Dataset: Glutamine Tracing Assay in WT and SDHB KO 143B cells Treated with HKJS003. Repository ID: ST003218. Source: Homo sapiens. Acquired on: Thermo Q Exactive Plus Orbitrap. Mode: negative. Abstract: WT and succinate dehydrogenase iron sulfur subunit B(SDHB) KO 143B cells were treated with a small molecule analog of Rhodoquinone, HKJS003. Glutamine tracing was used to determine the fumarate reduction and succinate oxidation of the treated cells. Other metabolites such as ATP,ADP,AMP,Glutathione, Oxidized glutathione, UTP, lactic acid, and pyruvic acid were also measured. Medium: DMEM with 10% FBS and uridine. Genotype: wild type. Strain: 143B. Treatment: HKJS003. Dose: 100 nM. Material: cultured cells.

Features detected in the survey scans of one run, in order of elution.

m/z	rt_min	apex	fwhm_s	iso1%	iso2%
140.034	14.41	5.7e4	26	-	-
153.091	14.44	9.0e4	347	-	-
169.123	14.44	6.2e4	23	-	-
95.060	14.44	5.8e4	15	-	-
92.032	14.53	9.7e4	16	-	-
83.013	14.53	7.6e4	28	-	-
133.065	14.53	6.6e4	13	-	-
127.039	14.56	6.2e4	16	-	-
151.039	14.61	7.0e4	33	-	-
161.913	14.61	6.1e4	19	-	-
182.963	14.65	6.9e4	7	-	-
99.008	14.65	5.9e4	52	-	-
143.045	14.68	6.6e4	16	-	-
207.052	14.70	5.8e4	13	-	-
111.008	14.70	5.7e4	19	-	-
93.045	14.73	8.5e4	81	-	-
176.065	14.73	8.0e4	41	-	-
122.071	14.73	7.1e4	15	-	-
151.070	14.73	6.7e4	9	-	-
95.060	14.73	6.1e4	10	-	-
165.066	14.73	5.9e4	20	-	-
168.077	14.75	8.6e4	17	-	-
132.031	14.75	8.2e4	10	-	-
174.030	14.75	8.0e4	16	-	-
167.045	14.75	7.6e4	22	-	-
154.959	14.75	5.7e4	13	-	-
80.010	14.78	6.2e4	15	-	-
137.071	14.78	5.8e4	25	-	-
121.059	14.80	7.1e4	16	-	-
93.000	14.82	6.3e4	61	-	-
131.043	14.87	7.7e4	17	-	-
164.057	14.92	8.3e4	35	-	-
188.046	14.92	8.0e4	25	-	-
182.963	14.92	7.2e4	48	-	-
171.030	14.92	7.1e4	10	-	-
112.998	14.92	6.8e4	10	-	-
141.020	14.92	6.7e4	9	-	-
134.054	14.92	6.0e4	6	-	-
269.080	14.92	5.9e4	4	-	-
123.067	14.92	5.8e4	10	-	-
140.071	14.94	5.9e4	20	-	-
200.173	14.94	5.8e4	7	-	-
169.086	14.97	7.2e4	68	-	-
127.039	15.02	7.5e4	15	-	-
111.044	15.07	7.8e4	226	-	-
72.992	15.07	7.4e4	6	-	-
209.068	15.07	6.6e4	23	-	-
155.071	15.09	7.2e4	49	-	-
200.173	15.09	6.7e4	6	-	-
230.105	15.11	2.0e5	13	-	-
156.041	15.11	8.8e4	67	-	-
192.089	15.11	8.5e4	10	-	-
188.046	15.11	8.0e4	30	-	-
233.068	15.11	7.6e4	6	-	-
195.067	15.11	7.4e4	15	-	-
279.100	15.11	7.1e4	4	-	-
249.090	15.11	6.8e4	17	-	-
133.065	15.11	6.5e4	23	-	-
154.959	15.11	6.2e4	13	-	-
201.041	15.11	6.0e4	13	-	-
116.079	15.11	5.9e4	32	-	-
206.057	15.11	5.7e4	10	-	-
222.078	15.12	7.2e4	31	-	-
217.084	15.14	8.9e4	58	-	-
186.042	15.14	7.9e4	15	-	-
181.051	15.14	7.3e4	12	-	-
187.081	15.14	7.0e4	33	-	-
204.052	15.14	6.4e4	29	-	-
207.052	15.14	6.3e4	16	-	-
163.069	15.14	6.1e4	10	-	-
125.071	15.14	6.0e4	13	-	-
244.120	15.14	5.9e4	4	-	-
151.070	15.14	5.8e4	16	-	-
223.083	15.14	5.8e4	10	-	-
221.104	15.14	5.7e4	4	-	-
219.007	15.16	6.4e4	44	-	-
223.074	15.19	1.1e5	16	-	-
130.094	15.21	8.2e4	126	-	-
139.061	15.21	6.9e4	10	-	-
151.039	15.26	6.0e4	9	-	-
134.054	15.28	5.9e4	23	-	-
72.992	15.33	8.4e4	16	-	-
143.045	15.33	8.0e4	46	-	-
199.098	15.33	6.9e4	45	-	-
209.068	15.33	5.8e4	6	-	-
216.052	15.38	6.3e4	32	-	-
127.039	15.40	7.7e4	54	-	-
130.058	15.40	6.5e4	39	-	-
106.048	15.40	6.4e4	9	-	-
141.020	15.40	6.2e4	9	-	-
188.082	15.40	6.1e4	9	-	-
149.060	15.40	6.1e4	12	-	-
145.040	15.40	5.9e4	6	-	-
93.019	15.40	5.8e4	12	-	-
204.077	15.40	5.7e4	10	-	-
133.065	15.43	6.5e4	16	-	-
151.039	15.45	7.1e4	6	-	-
181.051	15.48	6.9e4	9	-	-
99.008	15.50	7.2e4	22	-	-
130.050	15.50	5.9e4	12	-	-
84.027	15.55	1.1e5	70	-	-
72.992	15.55	8.0e4	15	-	-
154.959	15.55	6.6e4	23	-	-
106.043	15.55	6.3e4	6	-	-
88.003	15.57	7.7e4	65	-	-
188.082	15.60	7.5e4	19	-	-
145.040	15.60	6.7e4	7	-	-
123.067	15.60	6.7e4	6	-	-
171.031	15.60	6.5e4	7	-	-
225.078	15.60	6.0e4	7	-	-
102.988	15.62	6.4e4	28	-	-
131.061	15.62	5.9e4	10	-	-
202.062	15.62	5.7e4	6	-	-
136.949	15.65	6.7e4	16	-	-
118.932	15.65	5.9e4	7	-	-
116.079	15.67	5.8e4	13	-	-
93.000	15.69	7.4e4	19	-	-
186.042	15.72	9.7e4	39	-	-
156.031	15.72	7.0e4	10	-	-
192.041	15.72	7.0e4	16	-	-
149.071	15.72	6.9e4	19	-	-
244.121	15.72	6.3e4	7	-	-
214.110	15.72	6.2e4	10	-	-
96.959	15.72	6.2e4	9	-	-
161.913	15.72	6.0e4	13	-	-
198.078	15.74	4.7e5	80	-	-
225.089	15.74	2.4e5	78	-	-
89.013	15.74	2.4e5	48	-	-
200.094	15.74	2.3e5	80	-	-
169.051	15.74	2.0e5	100	-	-
213.078	15.74	1.8e5	80	-	-
246.100	15.74	1.3e5	28	-	-
188.094	15.74	1.3e5	80	-	-
186.067	15.74	1.2e5	28	-	-
176.065	15.74	1.0e5	61	-	-
174.030	15.74	9.0e4	26	-	-
92.013	15.74	8.0e4	38	-	-
181.051	15.74	7.9e4	38	-	-
119.043	15.74	7.8e4	80	-	-
211.062	15.74	7.2e4	12	-	-
121.059	15.74	7.1e4	25	-	-
204.052	15.74	7.0e4	38	-	-
163.069	15.74	6.9e4	10	-	-
201.041	15.74	6.9e4	10	-	-
204.077	15.74	6.9e4	13	-	-
161.035	15.74	6.8e4	20	-	-
195.067	15.74	6.8e4	9	-	-
187.081	15.74	6.8e4	42	-	-
139.061	15.74	6.7e4	35	-	-
283.096	15.74	6.7e4	7	-	-
182.964	15.74	6.7e4	15	-	-
170.072	15.74	6.2e4	10	-	-
200.173	15.74	6.1e4	22	-	-
227.094	15.74	5.8e4	33	-	-
162.041	15.74	5.7e4	10	-	-
190.081	15.77	7.4e4	15	-	-
192.089	15.77	7.3e4	23	-	-
137.071	15.77	6.9e4	38	-	-
188.065	15.77	5.8e4	10	-	-
197.058	15.79	1.0e5	58	-	-
206.057	15.79	6.4e4	6	-	-
88.003	15.82	7.9e4	16	-	-
106.044	15.84	1.0e5	7	-	-
131.043	15.84	8.5e4	54	-	-
168.077	15.84	8.4e4	15	-	-
143.045	15.84	8.4e4	7	-	-
132.031	15.84	8.3e4	25	-	-
165.066	15.84	8.2e4	17	-	-
151.070	15.84	6.1e4	25	-	-
122.043	15.84	6.1e4	9	-	-
107.060	15.84	5.7e4	16	-	-
158.943	15.86	6.9e4	16	-	-
191.019	15.86	6.7e4	16	-	-
133.065	15.86	6.7e4	29	-	-
123.067	15.89	6.1e4	7	-	-
239.069	15.91	8.4e4	29	-	-
171.031	15.91	8.2e4	7	-	-
154.025	15.91	6.4e4	7	-	-
111.044	15.94	8.7e4	32	-	-
154.947	15.96	6.7e4	9	-	-
176.941	15.98	6.6e4	10	-	-
74.992	16.01	2.4e5	193	-	-
169.123	16.01	6.3e4	9	-	-
200.173	16.01	6.3e4	17	-	-
136.949	16.01	6.3e4	6	-	-
122.987	16.03	6.4e4	54	-	-
93.000	16.06	7.8e4	13	-	-
106.048	16.06	6.9e4	13	-	-
118.950	16.08	6.0e4	9	-	-
214.073	16.11	4.3e5	80	-	-
119.060	16.11	2.2e5	80	-	-
229.084	16.11	1.9e5	47	-	-
237.089	16.11	1.4e5	47	-	-
140.071	16.11	6.9e4	32	-	-
242.105	16.11	1.4e5	47	-	-
231.089	16.11	1.1e5	16	-	-
235.084	16.11	7.3e4	20	-	-
226.085	16.11	6.1e4	16	-	-
94.003	16.13	5.1e5	20	-	-
123.019	16.13	5.0e5	78	-	-
150.030	16.13	5.0e5	78	-	-
178.061	16.13	4.8e5	22	-	-
144.056	16.13	4.8e5	80	-	-
117.020	16.13	4.7e5	20	-	-
216.089	16.13	4.6e5	80	-	-
146.071	16.13	4.5e5	80	-	-
201.078	16.13	4.4e5	80	-	-
120.019	16.13	4.4e5	80	-	-
138.030	16.13	4.3e5	54	-	-
173.083	16.13	4.2e5	80	-	-
158.046	16.13	4.0e5	80	-	-
140.046	16.13	4.0e5	80	-	-
135.055	16.13	3.9e5	80	-	-
191.057	16.13	3.9e5	80	-	-
188.057	16.13	3.9e5	80	-	-
184.062	16.13	3.9e5	80	-	-
135.030	16.13	3.7e5	80	-	-
228.089	16.13	3.5e5	47	-	-
179.057	16.13	3.4e5	48	-	-
174.067	16.13	3.3e5	80	-	-
151.050	16.13	3.2e5	80	-	-
205.073	16.13	3.1e5	78	-	-
108.056	16.13	3.0e5	80	-	-
210.078	16.13	2.9e5	105	-	-
176.046	16.13	2.9e5	80	-	-
193.073	16.13	2.9e5	80	-	-
159.030	16.13	2.9e5	80	-	-
158.035	16.13	2.8e5	48	-	-
135.067	16.13	2.8e5	20	-	-
137.046	16.13	2.8e5	19	-	-
199.062	16.13	2.7e5	48	-	-
200.057	16.13	2.7e5	48	-	-
183.067	16.13	2.6e5	80	-	-
204.089	16.13	2.6e5	19	-	-
135.019	16.13	2.6e5	77	-	-
151.062	16.13	2.5e5	80	-	-
203.057	16.13	2.5e5	80	-	-
196.062	16.13	2.5e5	80	-	-
213.089	16.13	2.4e5	80	-	-
161.082	16.13	2.4e5	80	-	-
96.055	16.13	2.3e5	80	-	-
162.030	16.13	2.3e5	61	-	-
232.084	16.13	2.3e5	47	3	-
156.056	16.13	2.2e5	80	-	-
176.057	16.13	2.2e5	20	-	-
212.094	16.13	2.2e5	80	-	-
226.073	16.13	2.1e5	25	4	-
165.077	16.13	2.1e5	100	-	-
143.036	16.13	2.0e5	19	-	-
241.084	16.13	2.0e5	47	-	-
142.040	16.13	2.0e5	80	-	-
172.051	16.13	2.0e5	80	-	-
190.062	16.13	2.0e5	65	-	-
164.082	16.13	2.0e5	80	-	-
217.073	16.13	2.0e5	46	-	-
255.100	16.13	1.9e5	47	-	-
176.082	16.13	1.9e5	52	-	-
211.073	16.13	1.8e5	80	-	-
123.030	16.13	1.8e5	52	-	-
118.004	16.13	1.8e5	20	-	-
158.072	16.13	1.8e5	80	-	-
218.068	16.13	1.7e5	80	-	-
199.073	16.13	1.7e5	80	-	-
244.084	16.13	1.7e5	47	-	-
189.041	16.13	1.7e5	80	-	-
174.041	16.13	1.6e5	22	-	-
168.041	16.13	1.6e5	78	-	-
219.088	16.13	1.6e5	20	-	-
79.029	16.13	1.6e5	80	-	-
180.077	16.13	1.6e5	80	-	-
170.046	16.13	1.6e5	80	-	-
146.046	16.13	1.6e5	48	-	-
182.056	16.13	1.6e5	74	-	-
119.035	16.13	1.5e5	19	-	-
155.045	16.13	1.5e5	80	-	-
155.036	16.13	1.5e5	46	-	-
115.029	16.13	1.5e5	78	-	-
230.068	16.13	1.5e5	53	-	-
220.084	16.13	1.5e5	19	-	-
192.077	16.13	1.4e5	48	-	-
215.093	16.13	1.4e5	118	-	-
212.057	16.13	1.4e5	80	-	-
182.047	16.13	1.4e5	17	-	-
144.019	16.13	1.4e5	20	-	-
167.057	16.13	1.3e5	81	-	-
180.041	16.13	1.3e5	77	-	-
197.083	16.13	1.2e5	46	-	-
215.068	16.13	1.2e5	52	-	-
258.100	16.13	1.1e5	39	-	-
217.084	16.13	1.1e5	22	-	-
167.045	16.13	1.1e5	52	-	-
227.105	16.13	1.1e5	19	-	-
187.073	16.13	1.1e5	105	-	-
201.089	16.13	1.1e5	80	-	-
174.030	16.13	1.1e5	17	-	-
168.077	16.13	1.0e5	22	-	-
207.052	16.13	1.0e5	38	-	-
209.068	16.13	1.0e5	29	-	-
218.104	16.13	9.8e4	100	-	-
186.041	16.13	9.6e4	17	-	-
139.061	16.13	9.5e4	16	-	-
216.052	16.13	9.5e4	45	-	-
257.080	16.13	9.4e4	17	-	-
195.052	16.13	9.0e4	17	-	-
229.073	16.13	9.0e4	41	-	-
201.041	16.13	8.7e4	9	-	-
188.082	16.13	8.6e4	19	-	-
204.052	16.13	8.3e4	15	-	-
85.003	16.13	8.1e4	13	-	-
154.025	16.13	7.9e4	9	-	-
123.066	16.13	7.7e4	16	-	-
196.072	16.13	7.5e4	13	-	-
165.030	16.13	7.5e4	26	-	-
151.070	16.13	7.5e4	12	-	-
102.018	16.13	7.4e4	13	-	-
192.041	16.13	7.3e4	23	-	-
270.111	16.13	7.1e4	4	-	-
169.061	16.13	7.0e4	13	-	-
156.031	16.13	7.0e4	12	-	-
238.085	16.13	6.6e4	10	-	-
223.083	16.13	6.2e4	19	-	-
226.110	16.13	6.1e4	13	-	-
247.095	16.13	6.0e4	7	-	-
203.068	16.13	5.9e4	10	-	-
245.116	16.13	5.8e4	7	-	-
233.104	16.13	5.8e4	10	-	-
166.061	16.15	4.7e5	80	-	-
138.066	16.15	4.5e5	80	-	-
139.050	16.15	4.1e5	78	-	-
147.030	16.15	3.2e5	80	-	-
104.024	16.15	2.5e5	20	-	-
174.078	16.15	2.5e5	118	-	-
177.041	16.15	2.2e5	80	-	-
203.093	16.15	2.1e5	80	-	-
185.046	16.15	2.1e5	20	-	-
191.093	16.15	2.0e5	102	-	-
97.003	16.15	1.8e5	20	-	-
206.068	16.15	1.3e5	48	-	-
164.057	16.15	1.2e5	19	-	-
188.046	16.15	1.1e5	46	-	-
112.003	16.15	1.1e5	20	-	-
192.089	16.15	8.6e4	9	-	-
152.082	16.15	7.9e4	10	-	-
99.008	16.15	7.4e4	39	-	-
206.057	16.15	7.4e4	13	-	-
211.062	16.15	7.0e4	9	-	-
160.062	16.18	3.1e5	80	-	-
149.035	16.18	2.2e5	48	-	-
115.014	16.18	2.0e5	20	-	-
84.019	16.18	2.0e5	20	-	-
207.088	16.18	1.6e5	80	-	-
117.045	16.18	1.3e5	80	-	-
139.014	16.18	1.3e5	19	-	-
156.041	16.18	1.3e5	49	-	-
221.068	16.18	1.0e5	16	-	-
141.066	16.18	1.0e5	106	-	-
181.072	16.18	9.2e4	73	-	-
208.072	16.18	7.2e4	13	-	-
221.104	16.18	6.6e4	7	-	-
76.003	16.20	2.4e5	19	-	-
154.946	16.20	6.0e4	6	-	-
169.123	16.20	5.8e4	7	-	-
109.003	16.23	1.5e5	46	-	-
130.094	16.23	9.2e4	42	-	-
216.854	16.23	7.2e4	10	-	-
153.030	16.25	1.8e5	80	-	-
123.038	16.25	1.5e5	19	-	-
72.992	16.25	1.4e5	35	-	-
178.073	16.25	1.3e5	17	-	-
215.057	16.25	1.2e5	80	-	-
227.069	16.25	1.2e5	6	-	-
165.066	16.25	7.2e4	19	-	-
107.060	16.25	6.9e4	6	-	-
96.019	16.25	6.9e4	15	-	-
219.007	16.25	6.7e4	10	-	-
161.035	16.25	6.3e4	6	-	-
194.057	16.28	1.2e5	78	-	-
92.013	16.28	9.1e4	26	-	-
149.082	16.28	8.9e4	78	-	-
83.013	16.30	9.0e4	91	-	-
183.138	16.30	6.2e4	9	-	-
106.048	16.40	6.9e4	12	-	-
196.910	16.40	6.0e4	6	-	-
118.029	16.40	5.8e4	16	-	-
168.102	16.40	5.8e4	9	-	-
141.055	16.42	6.3e4	9	-	-
